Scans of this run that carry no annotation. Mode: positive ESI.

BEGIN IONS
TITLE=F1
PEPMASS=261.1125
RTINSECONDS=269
115.9700 26
134.9838 27
150.9424 28
152.9531 23
200.9261 54
216.9473 31
218.9361 53
236.9488 100
254.9533 48
256.9643 42
END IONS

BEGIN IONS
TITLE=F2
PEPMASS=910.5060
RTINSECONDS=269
169.1336 85
229.1547 100
425.2764 61
426.2868 42
427.2736 37
458.2422 56
486.2337 87
654.3690 39
682.3624 82
683.3723 51
END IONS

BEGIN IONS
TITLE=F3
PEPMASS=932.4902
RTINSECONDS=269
229.1562 22
269.2010 20
297.1950 22
475.2249 20
691.3526 21
803.0759 21
832.2520 23
854.5672 24
926.4255 23
932.4865 100
END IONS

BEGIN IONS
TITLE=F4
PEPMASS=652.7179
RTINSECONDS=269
201.1255 100
229.1197 49
263.1403 43
440.2931 42
442.2699 32
472.2573 45
504.2146 29
506.4247 29
521.7849 30
571.3257 35
END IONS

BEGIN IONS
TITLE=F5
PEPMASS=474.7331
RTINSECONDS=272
229.1528 34
320.8693 25
346.6622 35
362.8955 25
392.8174 23
409.1890 32
418.1093 24
418.1880 77
418.6902 56
474.7331 100
END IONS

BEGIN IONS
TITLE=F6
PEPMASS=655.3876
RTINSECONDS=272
229.1110 58
246.0913 53
260.1549 59
428.3532 56
442.2675 100
443.2723 72
472.2617 68
554.3035 57
571.3491 67
627.0549 54
END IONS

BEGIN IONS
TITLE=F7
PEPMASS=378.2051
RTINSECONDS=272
249.9464 34
290.8938 40
294.9056 69
300.9120 39
312.9116 100
314.9049 41
330.9279 48
338.8883 34
343.6885 39
370.6832 34
END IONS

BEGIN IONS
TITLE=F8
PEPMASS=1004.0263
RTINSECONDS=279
104.0489 25
133.0875 21
191.1162 20
204.0853 26
407.2181 19
730.9196 20
861.7206 19
944.0053 100
951.5262 19
961.1025 21
END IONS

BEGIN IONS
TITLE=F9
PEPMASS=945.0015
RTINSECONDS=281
260.0811 74
432.1718 95
446.5424 86
525.2729 100
654.2807 82
721.6462 92
772.3063 96
780.8583 72
819.1503 72
839.1617 83
END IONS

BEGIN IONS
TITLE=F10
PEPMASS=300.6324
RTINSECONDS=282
107.0874 90
122.1036 64
168.9856 62
182.0614 65
188.2273 76
212.9146 83
221.1325 65
227.9377 66
253.1396 100
298.9061 72
END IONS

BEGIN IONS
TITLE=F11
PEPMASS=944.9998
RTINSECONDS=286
138.0555 59
286.1793 61
674.7397 62
716.0275 100
781.6816 67
797.3336 57
828.6732 73
848.3650 69
857.2630 76
944.9966 69
END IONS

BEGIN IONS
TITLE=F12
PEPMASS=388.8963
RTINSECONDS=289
149.0266 54
251.9094 57
254.8694 55
267.9193 56
272.8858 57
281.1714 55
292.9106 100
293.9138 57
299.8841 57
370.8772 78
END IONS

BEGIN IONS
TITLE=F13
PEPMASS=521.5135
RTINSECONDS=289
129.1044 35
175.0990 39
363.3999 35
395.4765 32
442.9916 34
451.4993 46
480.4821 31
484.7563 39
498.4933 100
508.0203 34
END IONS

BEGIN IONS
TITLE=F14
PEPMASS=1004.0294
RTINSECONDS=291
129.1021 33
181.0772 25
274.7643 25
712.1930 33
805.1979 25
819.6801 23
869.6022 25
877.9382 36
910.0883 25
944.0001 100
END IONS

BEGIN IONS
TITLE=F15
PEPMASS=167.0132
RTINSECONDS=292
107.0504 45
109.0176 48
116.9343 51
118.9226 50
119.0181 46
123.0180 61
123.9468 46
134.9445 100
142.9874 72
154.9592 60
END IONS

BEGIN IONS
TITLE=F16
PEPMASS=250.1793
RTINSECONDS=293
112.9233 66
135.0439 55
155.9195 62
161.9610 54
170.9601 55
176.9552 57
192.9585 68
200.9462 100
216.9357 56
234.9489 80
END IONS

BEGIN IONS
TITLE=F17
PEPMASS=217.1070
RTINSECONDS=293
121.0722 52
128.9836 100
135.9364 55
143.9969 50
146.9132 55
152.9270 62
158.9669 51
160.9419 65
182.9423 55
199.9988 55
END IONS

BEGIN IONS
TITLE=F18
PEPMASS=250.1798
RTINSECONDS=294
140.9113 39
164.9277 50
173.9841 44
189.9350 48
193.9357 41
194.9121 62
203.9478 43
216.9704 41
234.9438 100
245.9415 41
END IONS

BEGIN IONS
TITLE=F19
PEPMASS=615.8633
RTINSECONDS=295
229.1544 100
285.1601 32
304.8849 28
310.1968 29
407.3867 28
452.7926 28
455.3073 35
484.3138 30
595.6819 28
608.3386 30
END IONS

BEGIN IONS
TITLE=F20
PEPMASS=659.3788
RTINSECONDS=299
132.1021 18
229.1560 100
242.8830 19
400.2679 18
458.8176 21
531.8066 23
545.2944 20
598.9992 24
638.2679 18
650.8643 20
END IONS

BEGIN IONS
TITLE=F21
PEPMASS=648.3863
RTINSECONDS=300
129.1112 44
172.1149 41
229.1559 100
287.1734 41
480.8468 43
481.0782 41
485.2875 44
485.7997 41
557.7669 42
600.7784 51
END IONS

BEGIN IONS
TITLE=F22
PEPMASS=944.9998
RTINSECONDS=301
120.0844 84
135.0023 81
138.0532 65
227.1751 66
431.2496 68
590.3073 69
597.2518 77
676.2087 69
746.7479 100
923.3569 66
END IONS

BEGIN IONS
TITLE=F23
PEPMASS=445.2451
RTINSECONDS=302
171.1215 54
301.9106 59
318.9034 56
338.8575 100
343.2385 61
347.1061 52
359.8726 52
367.8600 61
383.2752 58
391.0168 54
END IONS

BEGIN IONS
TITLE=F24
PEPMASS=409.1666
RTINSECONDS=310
110.0737 15
289.1042 21
291.1600 16
316.8519 27
331.3888 16
334.8673 28
352.8787 21
370.8893 30
371.8866 18
409.1674 100
END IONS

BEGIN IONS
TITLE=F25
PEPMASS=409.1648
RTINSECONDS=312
191.0887 36
308.9187 33
316.8570 32
334.8631 84
334.9051 33
345.2546 33
352.8768 41
368.8844 35
370.8882 100
409.1637 84
END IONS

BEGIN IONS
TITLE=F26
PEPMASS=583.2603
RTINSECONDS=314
251.1264 31
252.1222 25
343.1318 47
365.7065 21
383.8365 23
402.8722 21
421.4571 24
495.2087 23
565.2414 30
583.2571 100
END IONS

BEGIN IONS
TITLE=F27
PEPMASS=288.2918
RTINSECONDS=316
98.9772 50
106.0858 92
184.8866 50
194.9069 45
196.9209 45
215.9252 44
222.9266 55
230.9341 100
239.9392 54
263.9232 47
END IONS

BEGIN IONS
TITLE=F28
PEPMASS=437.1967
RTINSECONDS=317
211.0602 34
216.9382 34
274.1873 38
275.8110 35
284.8409 37
286.0278 35
300.9154 36
350.8723 35
350.9469 35
437.1980 100
END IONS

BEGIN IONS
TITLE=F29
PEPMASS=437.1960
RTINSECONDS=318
173.0639 29
308.9117 27
338.8706 43
359.8273 27
359.8651 35
360.8587 27
369.8476 37
392.8622 31
416.8528 31
437.1991 100
END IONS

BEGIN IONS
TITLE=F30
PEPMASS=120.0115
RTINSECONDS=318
103.0565 69
106.0643 33
116.9321 100
117.9350 51
END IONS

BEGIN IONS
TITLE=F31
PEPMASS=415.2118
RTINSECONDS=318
91.0550 57
119.0889 100
122.0243 45
279.2226 45
302.8830 46
303.8363 49
304.8362 46
334.8687 67
363.0623 49
380.9216 51
END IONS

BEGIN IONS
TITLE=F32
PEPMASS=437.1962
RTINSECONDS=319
224.9399 59
274.1576 59
286.8969 55
302.8553 53
321.8825 57
340.3979 55
341.3827 58
354.8501 59
376.8578 67
437.1974 100
END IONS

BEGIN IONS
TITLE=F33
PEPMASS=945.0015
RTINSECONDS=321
250.1604 71
257.1175 83
370.2534 70
506.2813 82
569.2232 65
681.7316 77
789.6476 65
798.4017 73
826.1143 95
945.0063 100
END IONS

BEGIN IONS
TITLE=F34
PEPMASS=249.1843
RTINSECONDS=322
118.9226 55
134.9445 80
152.9516 66
160.9672 59
164.9264 56
173.9290 61
180.9474 100
191.9337 55
193.9329 71
194.9097 50
END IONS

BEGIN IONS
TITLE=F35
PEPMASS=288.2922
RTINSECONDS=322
102.0910 38
106.0853 28
136.9307 16
201.0537 38
206.0650 17
206.9258 19
270.2832 27
270.9083 20
284.9450 15
288.2910 100
END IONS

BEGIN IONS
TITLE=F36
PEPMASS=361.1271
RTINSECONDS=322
154.9493 48
174.0944 44
189.0993 87
231.9484 43
256.0041 59
258.0041 100
320.9018 83
322.1468 44
336.9295 43
338.9082 52
END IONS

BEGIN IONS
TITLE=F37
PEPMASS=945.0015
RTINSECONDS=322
136.0781 48
222.0716 49
225.1130 55
227.1781 54
370.2074 47
750.0145 82
811.3823 91
816.5038 73
836.6442 55
944.9880 100
END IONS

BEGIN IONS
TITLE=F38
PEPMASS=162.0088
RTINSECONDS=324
88.9517 48
106.9701 46
115.9710 44
116.9314 42
120.0800 52
133.9790 100
134.0973 39
134.9409 73
139.0066 41
154.9553 55
END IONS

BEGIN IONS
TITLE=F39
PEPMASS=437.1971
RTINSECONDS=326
139.0040 3
270.9214 3
289.9049 3
303.1242 4
339.8730 3
340.1079 3
385.6673 3
392.9870 3
397.8190 3
437.1967 100
END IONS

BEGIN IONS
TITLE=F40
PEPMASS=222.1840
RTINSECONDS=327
116.9313 59
134.9429 66
139.9255 31
140.9619 38
152.9514 28
158.9713 100
162.9427 44
176.9805 26
201.9461 35
212.9205 28
END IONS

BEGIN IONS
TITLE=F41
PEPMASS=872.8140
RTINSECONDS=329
189.0725 37
215.1444 29
306.1529 100
343.2002 92
462.2514 34
535.2912 34
575.3353 40
576.3369 36
615.8375 36
725.4203 39
END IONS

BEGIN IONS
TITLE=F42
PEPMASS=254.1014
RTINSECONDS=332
118.9204 48
136.9319 47
147.1182 48
152.9935 40
195.9140 39
206.9745 55
212.9584 41
216.0772 40
230.9741 40
236.9844 100
END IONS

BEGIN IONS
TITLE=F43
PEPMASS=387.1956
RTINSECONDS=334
95.0519 27
129.0705 25
168.9364 24
175.0153 100
222.0657 24
231.0854 25
240.1920 31
292.9132 24
329.9051 24
331.1331 28
END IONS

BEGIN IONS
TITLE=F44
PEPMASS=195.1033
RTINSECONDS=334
95.0505 100
111.0929 45
116.0643 49
116.9333 49
121.0286 68
124.9716 36
134.9450 67
138.9559 54
156.9598 99
174.9737 63
END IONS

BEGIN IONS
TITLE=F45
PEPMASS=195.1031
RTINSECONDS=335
95.0458 44
116.9358 40
121.0300 100
138.9644 27
141.9622 31
149.0582 30
152.9573 30
156.9623 47
174.9769 57
185.9516 28
END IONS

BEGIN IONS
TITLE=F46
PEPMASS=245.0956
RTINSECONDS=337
98.9761 27
107.0857 70
110.9773 34
114.0321 19
119.0901 23
128.9852 29
135.0803 100
140.9882 26
147.0387 20
173.0136 28
END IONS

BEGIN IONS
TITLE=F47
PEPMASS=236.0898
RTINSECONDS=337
98.9761 48
107.0866 95
110.9751 58
135.0800 61
136.0866 53
140.9841 100
157.1021 36
158.9955 45
167.0059 36
213.9353 42
END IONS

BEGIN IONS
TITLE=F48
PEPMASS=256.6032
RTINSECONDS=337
98.9763 23
107.0859 59
110.9764 48
119.0891 26
128.9854 27
135.0815 100
155.0038 23
173.0146 27
233.0530 23
236.9517 32
END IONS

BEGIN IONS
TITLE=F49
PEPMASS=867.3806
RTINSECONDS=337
453.1721 100
454.1734 30
455.1698 15
END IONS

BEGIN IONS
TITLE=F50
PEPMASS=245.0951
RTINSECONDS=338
98.9769 24
107.0856 99
110.9754 28
119.0900 31
124.9882 23
131.0474 34
135.0807 100
140.9858 22
154.9977 33
169.0509 32
END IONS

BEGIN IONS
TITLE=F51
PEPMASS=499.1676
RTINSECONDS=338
124.9929 45
142.9990 32
233.0506 44
247.0639 27
251.0631 43
277.0751 44
289.0743 36
437.1951 100
438.2001 51
499.1702 28
END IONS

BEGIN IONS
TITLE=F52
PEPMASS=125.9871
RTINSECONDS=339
116.9364 100
END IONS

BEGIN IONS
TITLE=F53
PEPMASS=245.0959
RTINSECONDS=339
105.0276 42
105.0721 47
107.0883 73
110.9734 100
135.0815 84
141.0389 44
156.0430 75
176.8943 44
182.9191 42
214.9129 46
END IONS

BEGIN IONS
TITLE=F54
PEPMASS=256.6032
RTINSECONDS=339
110.9734 64
124.9971 43
135.0807 58
138.0345 38
158.9301 60
186.9279 37
192.0583 42
194.9085 55
234.9424 100
252.9454 61
END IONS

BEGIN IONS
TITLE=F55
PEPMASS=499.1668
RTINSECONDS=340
98.9741 43
110.9755 65
124.9889 51
185.0140 44
249.0316 54
319.0963 50
337.0887 48
437.1924 73
438.2024 100
453.1604 47
END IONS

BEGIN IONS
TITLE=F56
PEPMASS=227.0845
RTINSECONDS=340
105.0725 61
123.0400 60
134.0328 53
144.9945 58
161.0581 73
162.0066 53
182.9352 100
182.9567 65
184.9725 80
200.9429 57
END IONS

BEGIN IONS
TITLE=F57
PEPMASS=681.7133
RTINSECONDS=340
243.0939 22
402.7205 28
415.2250 23
437.1861 100
511.2687 25
569.2944 23
574.9688 25
624.7148 26
625.6852 31
636.7504 29
END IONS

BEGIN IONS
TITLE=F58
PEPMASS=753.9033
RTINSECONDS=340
120.0675 57
136.0758 100
215.1414 41
283.1311 48
295.1223 45
343.1990 40
344.2015 41
437.1928 36
438.2055 47
595.1234 38
END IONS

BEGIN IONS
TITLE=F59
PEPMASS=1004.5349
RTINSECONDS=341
136.0782 36
283.1296 51
284.1352 28
295.1126 31
296.1084 37
414.1740 100
415.1739 53
513.2391 58
514.2349 24
936.0577 22
END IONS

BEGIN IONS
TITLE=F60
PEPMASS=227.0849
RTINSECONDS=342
105.0766 46
133.0632 48
135.0811 49
143.9972 100
155.0583 49
158.0965 45
163.0545 46
180.0182 48
186.9244 49
209.9562 80
END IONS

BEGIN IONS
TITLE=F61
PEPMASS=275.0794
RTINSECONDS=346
107.0890 69
135.0812 62
140.9879 58
162.9453 70
169.0524 81
170.9321 69
178.0663 100
192.9409 50
232.9239 74
234.9524 54
END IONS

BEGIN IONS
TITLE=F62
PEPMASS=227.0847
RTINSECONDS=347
101.9520 28
107.0859 100
108.0878 21
108.9989 27
135.0833 61
143.9953 25
151.0427 21
160.0494 38
187.0932 23
193.9190 21
END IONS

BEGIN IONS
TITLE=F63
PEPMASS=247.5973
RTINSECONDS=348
98.9763 15
107.0860 82
110.9731 15
123.0379 17
135.0813 100
140.9876 26
147.0396 17
156.0435 17
169.0500 27
173.0141 17
END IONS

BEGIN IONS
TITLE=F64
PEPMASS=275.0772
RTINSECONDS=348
107.0878 46
108.0893 37
134.9396 28
135.0800 100
156.0413 54
169.0485 48
188.9735 29
234.9548 28
241.9441 36
252.9297 32
END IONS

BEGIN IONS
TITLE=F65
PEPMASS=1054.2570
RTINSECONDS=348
337.2547 39
358.1722 71
359.1763 100
360.1823 49
416.2030 47
437.2035 78
438.2000 42
533.2579 40
638.3282 39
860.3716 37
END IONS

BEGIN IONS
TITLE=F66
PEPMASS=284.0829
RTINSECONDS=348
135.0786 79
142.0524 56
148.9951 51
169.0503 59
199.8896 54
226.9151 100
237.0869 51
252.9445 70
265.9131 57
269.9295 52
END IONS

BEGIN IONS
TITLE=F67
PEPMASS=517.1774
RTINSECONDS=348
104.1056 29
146.9814 100
184.0746 51
251.0646 23
266.0215 26
311.2623 67
382.0854 36
437.2014 36
457.2352 35
517.1807 77
END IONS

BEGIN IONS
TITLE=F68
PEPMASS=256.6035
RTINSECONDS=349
105.0690 32
107.0862 61
108.0874 26
124.9949 28
128.9883 33
135.0795 100
160.0474 26
185.0129 30
191.0365 28
207.0097 29
END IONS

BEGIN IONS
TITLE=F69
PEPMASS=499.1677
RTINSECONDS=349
143.0045 65
185.0152 100
191.0387 85
203.0250 69
233.0507 81
251.0630 75
289.0808 55
365.0904 58
453.1602 85
471.1702 63
END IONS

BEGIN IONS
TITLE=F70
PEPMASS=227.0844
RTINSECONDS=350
105.0664 36
107.0869 78
132.0449 40
135.0822 100
141.0342 38
154.0464 37
156.9326 38
181.0638 41
185.0141 38
191.0456 36
END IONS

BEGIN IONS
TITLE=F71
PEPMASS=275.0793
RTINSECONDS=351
107.0853 62
109.0197 25
117.0290 26
119.0852 43
135.0814 100
136.0826 32
156.0416 25
169.0520 40
170.9558 33
232.9315 31
END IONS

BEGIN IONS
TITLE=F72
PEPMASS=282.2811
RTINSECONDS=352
107.0852 53
136.9304 58
154.9414 100
158.0590 33
173.9290 38
198.9285 34
231.9545 37
238.9229 33
242.9977 35
274.0786 33
END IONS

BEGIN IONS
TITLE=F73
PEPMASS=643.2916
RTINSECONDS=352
119.0856 11
166.0388 49
175.0426 14
188.1017 19
233.0753 100
242.0795 17
283.0214 43
284.0353 11
300.1123 42
337.2791 21
END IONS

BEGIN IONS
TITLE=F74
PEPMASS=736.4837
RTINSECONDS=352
112.0747 12
197.0858 11
309.1741 12
321.1510 14
322.2756 15
325.1292 11
437.1981 100
438.1998 38
438.2959 17
439.2066 22
END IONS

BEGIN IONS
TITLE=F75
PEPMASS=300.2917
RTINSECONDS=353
97.0747 61
110.9776 70
157.1021 77
224.8921 54
230.9311 77
236.9267 52
252.2662 81
264.2670 100
282.2740 53
289.9185 53
END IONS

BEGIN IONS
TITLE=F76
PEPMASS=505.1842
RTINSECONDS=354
146.9887 59
330.9397 33
360.3749 42
370.8804 39
391.0365 33
435.1475 35
437.2004 100
438.2025 34
439.2114 32
495.8170 33
END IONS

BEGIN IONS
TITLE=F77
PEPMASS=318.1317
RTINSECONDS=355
136.9330 46
160.0469 100
180.9480 47
209.0555 42
237.9764 46
249.9075 50
261.0448 44
292.8979 49
296.9118 44
316.3253 81
END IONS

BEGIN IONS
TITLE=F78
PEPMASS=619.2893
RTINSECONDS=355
98.9828 36
265.0100 54
283.0226 73
287.2348 41
335.0789 38
337.2745 33
361.2755 100
362.2768 39
439.2296 29
619.2928 50
END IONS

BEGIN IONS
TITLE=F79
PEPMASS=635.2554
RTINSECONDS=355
104.1077 15
361.2721 22
426.0866 13
437.1989 19
455.1893 51
473.2030 100
474.2133 25
485.1639 13
510.4950 15
635.2619 23
END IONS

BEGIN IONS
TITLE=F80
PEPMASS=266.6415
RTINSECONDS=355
104.1070 40
107.0839 61
110.9725 40
112.9898 45
135.0824 95
155.0035 91
169.0537 100
184.0736 62
185.0139 39
203.0232 39
END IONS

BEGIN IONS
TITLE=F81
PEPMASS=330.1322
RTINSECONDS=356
136.9327 100
154.9415 78
172.9506 41
188.0278 20
192.9577 53
210.9711 43
274.8501 21
298.9715 25
316.9999 59
323.1299 25
END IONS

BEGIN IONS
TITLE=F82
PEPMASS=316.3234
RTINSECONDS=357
102.0918 29
106.0862 36
154.9394 12
212.9235 12
230.9348 19
265.8871 11
269.9199 12
272.2922 15
298.3122 21
316.3231 100
END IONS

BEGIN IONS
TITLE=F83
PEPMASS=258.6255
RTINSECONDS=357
98.0182 49
105.0705 48
135.0801 100
136.0857 64
136.9327 54
198.9169 61
200.9272 52
218.9367 96
234.9411 47
236.9487 83
END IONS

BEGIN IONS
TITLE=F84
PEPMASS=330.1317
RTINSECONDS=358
107.0882 52
149.0437 55
214.9184 60
220.9431 56
226.9202 51
281.8894 56
287.1363 60
299.0609 51
309.8849 59
316.9991 100
END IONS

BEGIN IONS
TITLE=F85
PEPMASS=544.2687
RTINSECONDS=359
146.9841 100
207.9997 52
337.2749 89
338.2768 32
361.2748 20
439.2248 31
451.4870 22
457.2363 59
483.2516 43
484.2547 21
END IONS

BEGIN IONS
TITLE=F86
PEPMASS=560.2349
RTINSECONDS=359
120.0909 19
166.0389 20
300.8740 19
440.8286 23
455.1903 62
456.1877 28
458.8389 19
472.1726 32
473.2031 100
474.2021 39
END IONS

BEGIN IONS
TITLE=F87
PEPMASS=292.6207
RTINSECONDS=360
110.0445 53
125.0025 58
136.9322 96
154.9445 58
169.0538 79
181.0292 59
184.0767 100
192.9608 93
210.9703 95
240.0985 62
END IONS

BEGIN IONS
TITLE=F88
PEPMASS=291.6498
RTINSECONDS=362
104.1085 36
112.9916 40
125.0016 55
136.9319 49
167.0482 30
184.0738 100
192.9579 41
210.9704 37
240.1024 92
260.9227 31
END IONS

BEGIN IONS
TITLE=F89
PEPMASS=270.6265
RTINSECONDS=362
98.9781 19
118.9214 49
136.9321 100
154.9408 46
172.9540 17
176.9643 17
192.9595 61
210.9694 62
228.9821 25
245.0943 15
END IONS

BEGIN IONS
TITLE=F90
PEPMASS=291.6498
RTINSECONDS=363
104.1066 37
112.9923 42
125.0023 49
181.0317 46
184.0764 49
200.9462 35
212.9293 41
240.0993 71
249.1899 100
250.1975 36
END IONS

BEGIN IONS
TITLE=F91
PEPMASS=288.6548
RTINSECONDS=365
104.1062 66
125.0023 55
157.1046 41
180.9565 56
184.0736 87
196.9265 47
237.9928 100
256.0055 51
256.0922 45
270.9767 45
END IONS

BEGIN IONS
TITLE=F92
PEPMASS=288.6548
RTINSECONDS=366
104.1083 43
124.9983 37
131.0036 40
136.9295 38
162.9493 45
184.0755 100
192.9595 47
228.9806 49
233.0912 41
240.1009 78
END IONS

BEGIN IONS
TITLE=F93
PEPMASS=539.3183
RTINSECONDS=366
104.1075 77
146.9839 7
483.2519 100
484.2530 8
492.2437 7
498.5001 7
507.5046 7
509.7803 7
510.2756 8
539.3192 14
END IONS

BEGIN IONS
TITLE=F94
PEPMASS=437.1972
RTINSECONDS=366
105.1092 26
110.9734 25
154.9452 27
173.0765 24
184.0729 40
254.7296 25
300.0909 27
303.1154 73
351.1333 26
437.1984 100
END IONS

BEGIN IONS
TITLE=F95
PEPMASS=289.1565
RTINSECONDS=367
104.1100 26
112.9921 19
118.9258 27
125.0002 42
136.9319 100
154.9417 19
162.9475 44
184.0741 63
190.9630 32
216.9792 31
END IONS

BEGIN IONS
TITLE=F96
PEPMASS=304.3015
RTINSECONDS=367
91.0536 44
118.9197 50
154.9442 46
182.9352 31
184.0737 55
212.2358 100
213.2422 58
240.9426 28
241.9038 27
252.9445 38
END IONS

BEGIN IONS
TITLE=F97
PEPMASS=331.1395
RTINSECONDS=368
163.0342 32
177.0305 35
233.8954 29
238.9598 33
242.0679 27
251.1025 34
268.0007 28
269.9166 31
289.1544 100
329.2064 27
END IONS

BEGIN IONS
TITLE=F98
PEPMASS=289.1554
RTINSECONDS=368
104.1090 38
118.9188 33
136.9308 100
154.9422 32
178.9198 25
184.0762 58
201.9518 25
214.9582 25
217.9154 26
221.9293 22
END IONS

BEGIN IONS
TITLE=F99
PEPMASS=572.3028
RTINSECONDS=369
149.0995 24
176.1540 25
184.0755 100
185.0803 26
343.1958 24
387.2953 31
435.0437 25
470.8013 28
481.2091 30
483.2557 26
END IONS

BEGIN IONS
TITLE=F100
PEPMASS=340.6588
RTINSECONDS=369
224.0244 83
252.9111 78
252.9814 100
270.9803 70
283.1438 90
292.1512 63
292.8945 63
299.8944 63
303.1290 63
313.3877 61
END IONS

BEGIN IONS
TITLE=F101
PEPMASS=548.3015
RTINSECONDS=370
110.0206 14
120.9660 21
155.0096 11
173.0223 13
207.9993 100
339.2916 69
340.2956 14
363.2927 54
376.2846 14
507.2502 14
END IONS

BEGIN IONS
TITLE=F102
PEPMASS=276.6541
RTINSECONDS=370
104.1077 25
112.9865 25
121.0218 31
162.9453 29
184.0740 100
213.9178 29
231.9363 29
234.9548 50
244.0257 27
254.9902 28
END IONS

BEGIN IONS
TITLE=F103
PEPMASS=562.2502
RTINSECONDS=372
104.1089 24
136.9272 20
184.0748 25
248.0505 18
266.0559 33
457.2015 78
458.1987 16
475.2162 100
476.2178 37
499.1807 18
END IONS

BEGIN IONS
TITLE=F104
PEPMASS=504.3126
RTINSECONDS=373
104.1071 22
123.1159 30
164.0102 35
173.0199 18
332.2994 44
339.2947 52
340.2976 19
363.2919 100
364.2919 27
392.8174 17
END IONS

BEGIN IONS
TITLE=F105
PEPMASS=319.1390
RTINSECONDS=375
118.9183 66
210.9706 72
234.9070 64
234.9466 83
240.1026 77
252.9131 63
267.9388 63
280.8745 73
282.1802 100
316.9987 92
END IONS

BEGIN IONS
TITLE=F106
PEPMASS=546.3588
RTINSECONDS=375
104.1057 9
120.9658 16
184.0746 100
207.9999 39
271.2379 10
339.2915 56
340.2933 12
459.2522 19
473.1996 10
475.2146 12
END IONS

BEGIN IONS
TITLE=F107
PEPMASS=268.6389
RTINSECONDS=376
104.1048 42
112.9906 75
125.0002 24
131.0025 22
136.9324 31
180.9576 33
184.0742 100
192.9580 28
210.9675 21
226.0157 26
END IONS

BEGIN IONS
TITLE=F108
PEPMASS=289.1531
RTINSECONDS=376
104.1076 27
112.9916 40
125.0017 12
136.9334 12
158.0385 17
162.9461 23
184.0742 100
192.9570 17
210.9671 27
228.9772 14
END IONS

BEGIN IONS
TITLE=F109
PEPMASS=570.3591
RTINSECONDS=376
104.1070 35
184.0744 46
216.9873 35
234.9973 29
339.2940 29
463.2213 53
464.2159 26
481.2324 100
482.2321 22
509.2728 43
END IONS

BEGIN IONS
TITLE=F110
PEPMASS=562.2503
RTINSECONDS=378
104.1091 11
210.9703 7
246.0464 5
339.2835 5
457.2054 36
457.7071 7
458.2090 13
466.2129 7
475.2168 100
476.2192 30
END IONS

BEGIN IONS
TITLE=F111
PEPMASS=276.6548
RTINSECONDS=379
112.9912 41
118.9217 32
138.1421 28
149.0121 30
184.0740 100
193.0304 28
198.9594 32
229.9922 33
230.9250 41
254.9933 45
END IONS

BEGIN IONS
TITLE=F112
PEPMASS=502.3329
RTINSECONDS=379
124.9996 15
163.0166 29
181.0270 12
339.2921 19
340.2923 14
443.2567 40
444.2605 17
459.2494 50
460.2522 15
502.3332 100
END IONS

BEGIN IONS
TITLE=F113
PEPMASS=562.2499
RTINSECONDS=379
104.1080 8
184.0747 8
192.9558 7
210.9675 7
457.2068 26
458.2063 20
466.2108 7
475.2181 100
476.2195 20
493.2289 11
END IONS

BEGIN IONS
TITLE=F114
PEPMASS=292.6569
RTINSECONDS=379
136.9307 31
139.0324 30
184.0719 100
192.9619 26
213.0019 39
213.9984 36
221.0407 27
224.0590 35
252.0100 24
269.9131 24
END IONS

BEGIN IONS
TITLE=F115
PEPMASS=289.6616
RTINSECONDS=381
136.9308 100
154.9438 28
181.0263 29
184.0730 27
192.9574 77
210.9689 33
213.9597 26
214.9349 27
228.9819 28
240.1050 63
END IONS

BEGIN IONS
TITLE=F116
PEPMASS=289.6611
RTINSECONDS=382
136.9314 68
154.9439 38
181.0344 35
184.0756 46
192.9566 38
200.0163 33
210.9657 100
238.9229 32
240.1018 57
256.0034 38
END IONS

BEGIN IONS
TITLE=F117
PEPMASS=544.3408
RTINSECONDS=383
104.1063 28
146.9821 100
184.0734 23
339.2909 84
340.2972 28
361.2759 11
459.2523 16
460.2563 16
485.2673 98
486.2695 58
END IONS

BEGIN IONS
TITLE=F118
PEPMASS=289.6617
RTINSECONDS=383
104.1037 69
104.1167 49
184.0737 100
186.0167 45
192.9545 75
203.9137 45
208.0037 45
224.0095 46
228.9774 54
256.0088 58
END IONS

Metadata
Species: Homo sapiens
MS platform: maXis
Study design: Longitudinal sputum samples from a single cystic fibrosis patient over about four years, covering four pulmonary exacerbation events. The study asks whether lipids and other metabolites track exacerbation, treatment and stable states in this individual.
This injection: method: maXis qTOF, positive mode; clinical group: cystic fibrosis; extract: ethyl acetate then methanol; material: sputum
Project: 4y longitudinal
